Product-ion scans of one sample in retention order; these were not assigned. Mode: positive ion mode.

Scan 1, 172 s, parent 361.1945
163.0758  100%
105.0332  51%
164.0802  19%
207.1002  19%
181.0841  19%
189.0878  18%
317.1367  13%
257.1117  12%
167.0745  11%
125.0623  10%

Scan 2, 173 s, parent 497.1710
181.0490  100%
337.1053  36%
343.1026  33%
199.0588  17%
153.0520  15%
182.0541  10%
325.0919  9%
171.0608  9%
344.1023  9%
167.0687  7%

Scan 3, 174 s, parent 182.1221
163.1329  100%
107.0706  12%
164.1357  9%
154.0749  6%
108.0731  3%
111.0122  2%
129.0217  2%
145.0164  2%
113.0264  2%
175.0627  2%

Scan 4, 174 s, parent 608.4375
591.3575  100%
592.3643  29%
133.0862  20%
177.1122  20%
265.1647  11%
267.1563  11%
593.3628  8%
547.3348  8%
221.1400  8%
442.2645  8%

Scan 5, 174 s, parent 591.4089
133.0856  100%
177.1136  76%
265.1655  34%
397.2422  30%
131.0698  26%
221.1376  26%
353.2162  26%
175.0980  19%
178.1117  17%
309.1896  16%

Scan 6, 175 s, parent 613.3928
268.1594  100%
267.1553  72%
610.3900  68%
365.1335  44%
585.8429  42%
318.2208  39%
178.0962  38%
181.0535  38%
370.0862  38%
547.2178  38%

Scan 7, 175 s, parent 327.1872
137.0585  100%
163.1325  82%
163.0751  56%
295.1335  31%
133.0650  29%
107.0709  27%
138.0639  19%
103.0530  18%
122.0364  17%
296.1314  16%

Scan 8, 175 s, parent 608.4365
267.1559  100%
591.3588  15%
365.1361  13%
268.1594  9%
592.3536  8%
563.1711  7%
366.1400  7%
207.1223  7%
356.1036  5%
600.3246  5%

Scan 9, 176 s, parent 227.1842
109.1012  100%
209.1530  87%
127.1114  84%
151.1118  79%
191.1422  52%
123.0815  48%
149.1317  42%
125.0949  34%
110.1042  26%
135.0775  25%

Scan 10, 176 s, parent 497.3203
337.1046  100%
147.0470  46%
191.0737  35%
189.0941  24%
233.1179  23%
151.0366  19%
101.0391  14%
192.0774  14%
267.1587  14%
235.0992  13%

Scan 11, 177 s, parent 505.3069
211.1686  100%
193.1582  28%
267.1617  19%
135.1160  17%
175.1470  12%
503.1574  8%
109.1026  7%
503.2525  7%
107.0838  7%
136.1164  6%

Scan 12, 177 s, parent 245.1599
171.1017  100%
125.0966  66%
189.1124  43%
227.1262  41%
97.1014  14%
126.0976  10%
172.1028  10%
107.0844  9%
228.1342  9%
153.0914  9%

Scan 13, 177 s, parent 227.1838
209.1536  100%
109.1016  50%
151.1110  49%
125.0955  43%
191.1430  38%
127.1134  29%
121.1031  27%
133.1013  27%
123.0802  16%
173.1328  16%

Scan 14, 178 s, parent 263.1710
245.1371  100%
227.1281  59%
171.1017  33%
125.0954  28%
189.1119  14%
246.1416  14%
182.1055  9%
209.1541  9%
228.1323  8%
153.0912  8%

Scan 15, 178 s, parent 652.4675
635.3836  100%
636.3860  33%
337.1060  24%
133.0853  22%
177.1125  18%
637.3907  10%
338.1074  8%
265.1656  8%
353.2154  8%
221.1374  8%

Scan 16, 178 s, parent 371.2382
191.1435  100%
133.1009  54%
137.0959  45%
209.1536  37%
369.2216  19%
348.1611  12%
348.6593  11%
163.1472  11%
134.1042  10%
135.0775  10%

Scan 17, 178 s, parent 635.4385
133.0860  100%
177.1120  79%
221.1376  57%
353.2146  41%
267.1549  33%
503.3112  31%
265.1655  29%
309.1891  26%
175.0960  23%
371.2284  21%

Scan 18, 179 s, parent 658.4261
613.3475  100%
656.3554  84%
299.0957  73%
243.1386  59%
431.1169  55%
489.1971  55%
492.1786  55%
129.0016  53%
206.1221  53%
210.1002  51%

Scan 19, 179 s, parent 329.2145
311.1249  100%
149.0590  63%
177.1135  40%
133.0864  27%
105.0350  25%
210.1164  24%
312.1310  21%
185.1176  20%
327.1467  20%
275.1129  19%

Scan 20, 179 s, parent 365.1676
236.1362  100%
218.1315  25%
148.0510  20%
326.1754  17%
214.0958  17%
120.0565  16%
136.0544  16%
243.1261  16%
257.0916  16%
309.7062  16%

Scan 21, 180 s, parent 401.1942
383.1488  100%
330.1096  84%
331.1161  78%
167.0705  72%
217.0865  68%
339.1221  39%
351.1235  37%
218.0863  35%
205.0850  35%
128.0626  32%

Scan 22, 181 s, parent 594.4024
541.3040  100%
265.1071  69%
147.0470  66%
235.0972  47%
205.0858  40%
401.1606  40%
191.0723  38%
542.3058  32%
279.1228  27%
543.3076  23%

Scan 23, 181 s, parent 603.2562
600.3093  100%
601.3122  67%
365.1346  63%
600.7053  45%
519.6728  37%
600.1945  27%
319.1241  25%
266.1146  24%
197.0806  23%
307.1489  23%

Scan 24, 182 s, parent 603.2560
415.1646  100%
245.0690  63%
227.0594  33%
209.0473  27%
265.1057  25%
416.1650  24%
365.1264  13%
291.1193  12%
205.0858  12%
191.0399  10%

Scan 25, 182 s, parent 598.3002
265.1078  100%
401.1574  49%
205.0873  41%
415.1646  38%
173.0581  29%
235.0982  25%
145.0654  25%
217.0860  21%
402.1631  16%
271.0988  15%

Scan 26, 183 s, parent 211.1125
137.0940  100%
151.1101  89%
149.0594  83%
165.0922  58%
167.0687  45%
105.0328  44%
193.0812  44%
209.1521  42%
131.0852  35%
209.0811  35%

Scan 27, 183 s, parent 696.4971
679.4116  100%
680.4140  34%
177.1127  20%
635.3809  15%
265.1627  14%
441.2713  14%
133.0854  12%
221.1359  11%
509.2162  11%
681.4426  10%

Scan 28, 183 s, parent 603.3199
415.1635  100%
245.0696  51%
227.0580  35%
209.0482  26%
416.1680  23%
263.0799  17%
246.0739  7%
433.1734  6%
417.1673  4%
210.0499  4%

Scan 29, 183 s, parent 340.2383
163.0750  100%
338.1091  60%
105.0333  29%
221.1379  25%
133.0858  20%
177.1103  20%
155.0994  20%
338.1992  16%
243.1483  12%
181.0461  11%

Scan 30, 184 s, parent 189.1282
125.0960  100%
171.1012  62%
97.0999  19%
107.0854  15%
153.0907  15%
143.1063  14%
135.0796  14%
126.0981  12%
168.0894  11%
133.1025  9%

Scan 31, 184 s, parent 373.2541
211.1685  100%
193.1586  46%
135.1174  25%
175.1489  25%
109.1007  22%
212.1750  21%
107.0838  9%
185.1179  8%
151.1486  8%
194.1589  7%

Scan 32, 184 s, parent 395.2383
185.1183  100%
393.1930  100%
233.0703  68%
201.9926  48%
133.0859  46%
144.0732  46%
153.0628  46%
250.1482  46%
267.0137  46%
147.0427  45%

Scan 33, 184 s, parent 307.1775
305.1349  100%
94.9840  58%
149.0967  58%
105.0702  56%
129.0694  53%
193.1621  53%
235.0627  53%
117.0592  51%
127.0333  51%
196.0688  51%

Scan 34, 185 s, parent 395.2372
195.1235  100%
392.2558  80%
393.1807  73%
241.0721  66%
309.1048  66%
322.1519  66%
219.0640  61%
205.0434  59%
215.0861  59%
291.0733  59%

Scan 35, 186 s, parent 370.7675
362.2207  100%
362.7236  33%
177.1109  31%
166.0897  28%
188.1041  21%
133.0867  18%
102.0676  17%
221.1380  15%
340.2071  14%
265.1658  12%

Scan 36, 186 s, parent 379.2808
373.2130  100%
362.2213  79%
370.7360  69%
371.2348  42%
373.7088  35%
133.0848  26%
362.7253  22%
210.1205  21%
188.1017  18%
221.1381  17%

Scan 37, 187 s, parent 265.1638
249.1508  100%
263.1271  72%
229.1411  54%
209.1161  51%
125.0614  41%
142.0590  41%
119.0856  38%
246.8073  37%
155.1063  35%
181.1230  34%

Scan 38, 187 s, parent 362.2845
163.0750  100%
326.2337  47%
308.2200  39%
251.1995  34%
105.0348  28%
233.1891  19%
269.2131  18%
309.2274  16%
280.2278  14%
133.0868  14%

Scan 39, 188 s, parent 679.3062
365.1346  100%
337.1047  57%
338.1061  22%
366.1396  18%
629.3556  17%
335.1841  13%
339.1083  8%
147.0503  7%
573.2822  7%
630.3549  6%

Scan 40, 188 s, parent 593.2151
441.1172  100%
289.0678  55%
303.0870  33%
442.1198  27%
365.1358  25%
151.0377  24%
139.0388  18%
239.0697  17%
123.0427  16%
277.1055  15%

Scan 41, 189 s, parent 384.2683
177.1121  100%
133.0858  99%
221.1374  66%
199.1244  46%
155.0991  35%
265.1642  26%
243.1528  26%
287.1742  16%
175.1017  10%
362.2212  10%

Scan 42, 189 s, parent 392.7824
384.2342  100%
133.0863  38%
384.7376  37%
221.1376  32%
210.1156  22%
243.1518  20%
385.2410  19%
265.1638  17%
177.1127  15%
232.1295  14%

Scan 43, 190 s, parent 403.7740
395.2262  100%
395.7280  46%
392.7466  40%
384.2346  33%
393.2530  32%
133.0861  21%
384.7378  18%
396.2303  14%
188.1040  11%
177.1128  11%

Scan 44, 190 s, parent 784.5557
767.4665  100%
768.4648  39%
258.0903  16%
307.1503  16%
754.1296  15%
117.0742  14%
201.1147  14%
377.1572  14%
688.4480  14%
263.1680  14%

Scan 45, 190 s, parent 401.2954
395.2268  100%
384.2353  61%
392.7506  53%
133.0885  26%
395.7311  25%
384.7388  22%
393.7536  21%
393.2495  18%
177.1108  16%
210.1162  13%

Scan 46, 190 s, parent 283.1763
260.0776  100%
209.1156  76%
201.0950  61%
185.0641  57%
170.1033  55%
113.1050  51%
225.0942  51%
161.1336  49%
253.0887  49%
135.0805  47%

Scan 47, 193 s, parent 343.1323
163.0756  100%
181.0487  60%
105.0338  53%
164.0764  26%
325.0911  18%
283.0240  13%
199.0583  12%
182.0519  10%
326.2332  9%
137.0612  8%

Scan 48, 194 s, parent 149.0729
105.0332  100%
106.0364  10%

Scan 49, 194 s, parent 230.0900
149.0602  100%
211.0970  47%
105.0339  32%
150.0634  17%
212.1011  11%
160.9894  7%
197.0108  6%
179.0039  4%
106.0346  3%
207.0525  3%

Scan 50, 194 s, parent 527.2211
181.0493  100%
185.0813  26%
343.1012  22%
182.0610  12%
186.0767  11%
199.0591  11%
525.1754  10%
325.0917  10%
110.0348  9%
246.0427  8%

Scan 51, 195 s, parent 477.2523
297.1492  100%
279.1363  80%
298.1524  33%
447.2363  23%
237.0902  21%
219.0803  18%
211.0750  17%
199.0744  16%
315.1557  16%
191.0834  15%

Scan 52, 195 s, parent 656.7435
181.0487  100%
343.1048  53%
458.2220  50%
325.0863  44%
191.1008  41%
411.1909  40%
560.8041  40%
593.2781  38%
149.0628  37%
194.1084  37%

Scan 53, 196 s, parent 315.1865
149.0594  100%
105.0342  43%
150.0613  15%
151.0381  12%
247.0886  8%
281.1730  7%
105.0682  7%
237.0910  7%
282.2049  7%
177.0841  6%

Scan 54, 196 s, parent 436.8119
428.2615  100%
221.1382  36%
254.1398  33%
133.0860  31%
428.7650  30%
177.1115  28%
243.1506  21%
232.1283  20%
287.1800  14%
435.2365  14%

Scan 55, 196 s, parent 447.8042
439.2531  100%
437.2800  65%
445.7870  35%
133.0880  25%
436.7751  24%
221.1391  23%
439.7533  22%
188.1021  22%
428.2609  21%
445.2731  19%

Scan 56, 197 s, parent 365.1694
309.2210  100%
363.1791  74%
363.2185  69%
195.0991  50%
243.0983  49%
326.2310  49%
251.0956  45%
328.2299  41%
300.1660  38%
195.0402  37%

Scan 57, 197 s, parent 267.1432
229.0779  100%
265.1420  91%
245.0436  82%
191.1071  80%
203.1471  78%
249.1517  73%
157.1392  71%
93.0734  62%
167.1113  62%
236.1032  62%

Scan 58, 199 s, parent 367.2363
365.1351  100%
251.1260  17%
309.1663  10%
349.1754  7%
365.1936  6%
267.1501  4%
310.1682  4%
195.1084  3%
252.1295  3%
276.1282  3%

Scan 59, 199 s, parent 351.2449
349.1622  100%
333.2033  96%
349.1999  95%
275.1248  75%
162.1265  69%
111.0822  56%
293.1415  56%
143.0845  53%
160.1131  51%
263.1186  51%

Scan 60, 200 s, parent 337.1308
335.1825  100%
262.7940  18%
242.1227  17%
247.0853  17%
257.1585  17%
155.1062  16%
193.9975  16%
263.0938  16%
275.1281  16%
285.1238  16%

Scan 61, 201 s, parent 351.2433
333.1987  100%
236.0909  94%
235.0907  84%
293.1385  76%
335.1410  76%
277.1798  73%
349.1967  73%
303.1458  67%
349.1645  63%
253.1379  59%

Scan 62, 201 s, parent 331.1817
149.0596  100%
105.0329  29%
277.1764  27%
189.0902  17%
209.1156  15%
150.0633  14%
255.0995  14%
167.1035  12%
253.0873  10%
211.0897  10%

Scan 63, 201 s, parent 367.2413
365.1359  100%
365.1932  14%
251.1261  13%
309.1662  5%
331.1818  3%
312.1988  3%
206.0734  2%
305.1812  2%
111.0801  2%
319.1825  2%

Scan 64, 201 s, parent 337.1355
335.1812  100%
279.1196  27%
121.0987  17%
222.0816  16%
112.9887  16%
162.0560  15%
267.0656  14%
131.0851  14%
143.0488  14%
235.0748  14%

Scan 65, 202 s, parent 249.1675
197.0182  100%
186.0662  78%
135.0782  76%
147.1185  73%
192.1025  68%
229.0809  68%
201.0133  66%
220.0878  66%
166.9982  63%
210.0396  63%

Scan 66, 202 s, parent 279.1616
211.0762  100%
237.0919  79%
225.0879  54%
232.1690  41%
123.0472  36%
149.0201  36%
233.1682  35%
197.0683  32%
115.0543  30%
128.0603  30%

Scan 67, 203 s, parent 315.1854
149.0595  100%
105.0343  33%
279.1385  23%
150.0609  12%
211.0767  11%
226.0907  7%
313.1635  7%
167.1411  6%
212.0817  5%
225.0918  5%

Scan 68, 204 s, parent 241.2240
163.0763  100%
183.1370  59%
123.1140  58%
202.0830  55%
201.0780  38%
195.0751  37%
127.0377  35%
183.1757  35%
205.0871  35%
176.9940  34%

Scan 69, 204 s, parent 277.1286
181.1256  100%
139.0490  67%
243.1756  65%
256.1169  62%
232.1090  60%
233.1977  60%
134.0771  57%
260.1225  57%
173.1036  55%
258.0967  55%

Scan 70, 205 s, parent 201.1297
111.0437  100%
129.0544  91%
101.0595  46%
183.1021  13%
112.0475  11%
147.0644  10%
199.1290  9%
130.0554  9%
165.0919  9%
155.1053  6%

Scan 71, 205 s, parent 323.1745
287.1652  100%
321.1605  91%
285.2782  76%
321.2015  72%
111.0486  59%
120.9762  57%
162.0661  57%
187.0317  52%
223.0723  52%
229.1561  52%

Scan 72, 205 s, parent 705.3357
365.1356  100%
181.0496  97%
343.1038  50%
366.1374  25%
199.0594  19%
344.1080  12%
182.0517  9%
153.0533  9%
137.0547  8%
140.0471  8%

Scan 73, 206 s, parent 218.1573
201.1125  100%
129.0541  25%
111.0470  20%
202.1152  18%
112.0481  12%
183.0983  8%
115.0416  7%
101.0600  7%
187.0737  7%
203.0224  7%

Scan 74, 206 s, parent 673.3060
181.0501  100%
343.1039  32%
182.0527  14%
331.1541  14%
140.0456  12%
199.0589  11%
325.0918  7%
313.0943  6%
153.0546  6%
344.1058  5%

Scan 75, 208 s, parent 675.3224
151.0388  100%
313.0916  64%
365.1365  33%
181.0475  33%
327.1580  27%
337.1041  23%
152.0408  16%
137.0588  14%
314.0981  11%
163.0735  10%

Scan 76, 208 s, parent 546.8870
337.1034  100%
338.1074  47%
317.7014  34%
177.1113  30%
538.3328  28%
233.0763  26%
494.2978  26%
133.0827  24%
545.2872  23%
365.1308  22%

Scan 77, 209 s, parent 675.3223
365.1385  100%
151.0394  54%
313.0901  45%
337.1015  39%
137.0616  17%
163.0763  16%
177.0905  13%
338.1035  12%
181.0500  12%
366.1328  12%

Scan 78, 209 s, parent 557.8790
555.3519  100%
547.3407  40%
549.8172  37%
546.8459  34%
549.3168  27%
555.8536  27%
556.3433  20%
555.2827  19%
133.0856  18%
221.1414  18%

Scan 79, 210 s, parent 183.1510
125.0579  100%
97.9704  80%
163.1137  74%
181.0485  69%
105.0307  67%
141.9571  65%
140.0472  63%
137.1379  57%
113.9642  53%
168.0971  53%

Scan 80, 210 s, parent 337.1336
335.1835  100%
247.0812  25%
195.1234  19%
189.1734  18%
150.0620  17%
215.1141  17%
130.0628  16%
219.1493  16%
272.0313  16%
143.1035  15%

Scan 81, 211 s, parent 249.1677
211.0579  100%
218.1321  92%
196.0939  81%
199.0590  72%
207.1022  72%
93.0389  69%
141.0702  69%
152.1075  67%
217.0646  64%
141.0867  61%

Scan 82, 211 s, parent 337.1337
335.1811  100%
335.1482  39%
105.0702  25%
109.1025  25%
161.0983  23%
257.0438  23%
275.0871  23%
153.1011  22%
265.1651  22%
284.1210  22%

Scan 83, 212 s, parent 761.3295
181.0487  100%
343.1023  50%
401.1574  35%
199.0598  27%
153.0535  18%
265.1079  18%
182.0522  16%
344.1109  14%
402.1614  12%
140.0418  11%

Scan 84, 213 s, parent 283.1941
107.0490  100%
189.1270  19%
133.0651  9%
147.0822  7%
108.0521  7%
211.0746  7%
281.1532  6%
121.0659  5%
134.0657  5%
213.0912  3%

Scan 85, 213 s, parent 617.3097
614.7503  100%
614.2402  98%
615.2575  69%
357.1360  49%
283.1671  41%
284.1692  41%
614.8232  40%
493.1890  36%
583.3670  36%
341.1184  35%

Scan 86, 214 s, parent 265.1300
205.0860  100%
173.0602  76%
190.0612  47%
206.0893  23%
203.0700  22%
217.0855  22%
115.0531  21%
130.0406  19%
128.0602  18%
145.0643  17%

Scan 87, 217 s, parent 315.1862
149.0596  100%
105.0352  43%
107.0490  38%
133.0650  20%
150.0594  13%
191.1048  12%
177.0946  11%
295.1510  7%
246.1019  7%
226.1085  6%

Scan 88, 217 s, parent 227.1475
163.1115  100%
209.1153  62%
181.1234  60%
135.1170  58%
149.0593  40%
145.1000  31%
123.0785  25%
105.0314  23%
119.0835  23%
137.0983  19%

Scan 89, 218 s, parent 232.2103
106.0856  100%
171.1385  46%
172.1462  19%
127.1152  17%
216.1195  12%
209.0955  11%
115.0779  11%
129.0716  11%
143.0488  10%
201.0865  10%

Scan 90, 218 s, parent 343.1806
163.0758  100%
105.0334  63%
164.0783  15%
106.0359  7%
341.2099  6%
135.0805  5%
193.0863  5%
166.9545  5%
143.0739  5%
176.0800  5%

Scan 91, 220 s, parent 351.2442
349.1999  100%
151.0955  36%
165.0895  26%
317.1778  26%
349.1465  25%
271.1391  22%
163.0751  21%
205.1659  21%
249.0863  21%
333.1457  20%

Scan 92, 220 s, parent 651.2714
337.1034  100%
338.1082  30%
648.3542  11%
335.1737  9%
244.1284  8%
339.1166  8%
312.2480  7%
617.3666  7%
466.7391  7%
267.1045  7%

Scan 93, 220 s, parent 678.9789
365.1361  100%
337.1049  49%
366.1401  24%
338.1054  19%
365.1889  8%
367.1367  6%
337.1957  5%
339.1106  3%
335.1883  3%
676.7190  3%

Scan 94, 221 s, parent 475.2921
144.0803  100%
343.2183  83%
177.1078  73%
401.1712  71%
437.2688  67%
473.2230  65%
278.1439  63%
105.0660  52%
391.1617  52%
421.2660  50%

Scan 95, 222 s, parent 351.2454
349.1955  100%
294.1033  20%
113.0987  20%
173.0043  20%
182.0956  20%
254.7570  20%
260.1418  20%
295.1032  20%
263.0680  19%
141.0253  18%

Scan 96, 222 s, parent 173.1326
155.1072  100%
137.0955  27%
109.1006  25%
95.0866  18%
156.1083  18%
113.0609  8%
119.0856  8%
93.0715  6%
96.9374  6%
110.1037  6%

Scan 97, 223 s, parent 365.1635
195.0995  100%
243.1011  50%
229.1290  29%
225.1122  25%
263.0874  24%
278.1638  22%
105.0286  21%
174.1279  20%
181.0400  20%
311.1178  20%

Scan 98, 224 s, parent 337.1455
335.1842  100%
335.1425  18%
100.0767  12%
305.6814  11%
277.0977  10%
196.1494  10%
258.0997  10%
199.1121  9%
119.0855  9%
159.1208  9%

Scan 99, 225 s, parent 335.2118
150.0627  100%
149.0568  97%
333.2111  84%
105.0328  79%
333.1602  66%
130.0627  44%
145.1035  43%
123.0780  41%
107.0027  39%
135.0804  39%

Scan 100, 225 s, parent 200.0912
155.0154  100%
91.0539  42%
156.0250  14%
125.0934  9%
92.0563  8%
154.9750  7%
111.0461  6%
155.1483  6%
165.9720  6%
181.1203  6%

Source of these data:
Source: Homo sapiens
MS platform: maXis
Study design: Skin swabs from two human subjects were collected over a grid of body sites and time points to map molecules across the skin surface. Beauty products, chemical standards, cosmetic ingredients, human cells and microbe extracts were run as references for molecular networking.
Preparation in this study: Skin swab extracts analysed by LC-MS/MS on a Bruker maXis qTOF; reference samples (standards, microbial cultures) run in the same way.
Material: skin swab
Dataset: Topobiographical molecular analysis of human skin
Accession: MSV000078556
